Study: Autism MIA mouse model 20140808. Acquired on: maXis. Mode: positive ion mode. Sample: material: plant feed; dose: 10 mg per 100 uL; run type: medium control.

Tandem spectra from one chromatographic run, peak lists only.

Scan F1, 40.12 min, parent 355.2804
(85.963;12) (187.145;11) (219.133;9) (265.143;9) (270.186;12) (298.099;12) (304.048;8) (315.239;10) (319.233;12) (321.311;10) (322.703;10) (331.300;15) (332.154;9) (338.349;12) (350.336;10) (353.247;21) (353.324;10) (355.282;100)

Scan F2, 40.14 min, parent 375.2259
(120.098;6) (122.054;7) (123.092;6) (140.144;6) (167.163;6) (171.173;11) (181.129;6) (216.125;6) (285.118;6) (295.170;8) (334.231;7) (372.087;9) (372.260;11) (372.288;6) (373.143;6) (373.185;6) (373.268;10) (375.226;100)

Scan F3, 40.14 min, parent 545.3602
(107.088;8) (173.091;6) (206.004;6) (207.064;5) (217.124;7) (263.093;7) (277.142;5) (296.189;6) (313.171;6) (415.154;5) (474.287;7) (493.315;6) (499.373;5) (521.279;5) (534.331;5) (542.331;6) (543.362;8) (545.364;100)

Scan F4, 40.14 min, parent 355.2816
(77.971;19) (93.090;13) (105.068;13) (121.103;12) (155.107;12) (200.991;11) (202.129;11) (243.070;11) (247.246;12) (264.838;11) (265.253;13) (321.254;12) (331.346;12) (332.311;11) (338.334;13) (353.247;60) (353.316;14) (355.284;100)

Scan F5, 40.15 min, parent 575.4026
(149.052;10) (188.035;27) (189.042;10) (202.123;12) (233.142;10) (238.099;11) (299.192;47) (300.202;15) (315.145;10) (319.226;25) (323.132;12) (323.204;14) (343.158;10) (502.426;10) (572.414;12) (573.382;25) (573.421;12) (575.408;100)

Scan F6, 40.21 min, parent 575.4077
(105.072;8) (153.085;7) (189.038;7) (270.140;7) (277.221;8) (299.192;12) (310.799;8) (322.270;7) (375.226;11) (403.181;7) (410.204;8) (421.353;8) (437.334;8) (516.337;7) (572.261;8) (572.442;8) (573.380;32) (575.409;100)

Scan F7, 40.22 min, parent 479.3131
(97.075;20) (164.013;18) (194.078;17) (200.106;17) (225.138;18) (270.245;18) (282.087;18) (307.296;18) (355.211;33) (355.237;22) (392.210;18) (437.310;25) (439.127;20) (441.299;21) (476.444;23) (477.302;33) (477.359;21) (479.311;100)

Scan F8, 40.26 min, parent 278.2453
(97.977;6) (137.130;6) (147.118;9) (148.077;12) (169.972;9) (191.004;7) (195.174;11) (205.112;9) (225.025;7) (234.184;8) (250.146;7) (252.163;13) (253.036;7) (254.055;10) (275.337;11) (276.242;8) (276.273;7) (278.247;100)

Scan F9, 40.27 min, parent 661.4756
(188.109;27) (202.126;27) (210.095;25) (219.177;26) (349.194;24) (419.290;28) (421.361;27) (495.272;36) (504.332;30) (567.566;24) (575.362;24) (576.404;27) (640.436;35) (657.931;27) (658.391;28) (658.506;28) (659.521;59) (661.479;100)

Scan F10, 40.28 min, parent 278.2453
(98.055;12) (109.066;17) (110.091;11) (151.062;10) (159.110;14) (166.085;9) (179.066;12) (194.894;9) (212.018;12) (216.064;11) (218.159;7) (233.138;10) (251.160;10) (252.944;11) (256.057;13) (276.156;11) (276.232;12) (278.247;100)

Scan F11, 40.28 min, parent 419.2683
(115.126;23) (138.061;17) (165.087;18) (178.123;38) (191.072;22) (272.155;21) (282.187;21) (290.243;21) (309.105;18) (331.299;19) (333.159;21) (339.070;21) (355.248;20) (375.194;18) (416.030;23) (416.316;59) (417.308;30) (419.269;100)

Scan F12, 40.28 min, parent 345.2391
(45.969;18) (78.944;17) (86.099;16) (132.104;14) (172.986;23) (210.138;15) (215.112;15) (224.989;18) (230.081;13) (250.250;18) (283.258;12) (319.290;20) (339.927;17) (341.260;12) (343.130;15) (343.222;12) (343.272;16) (345.240;100)
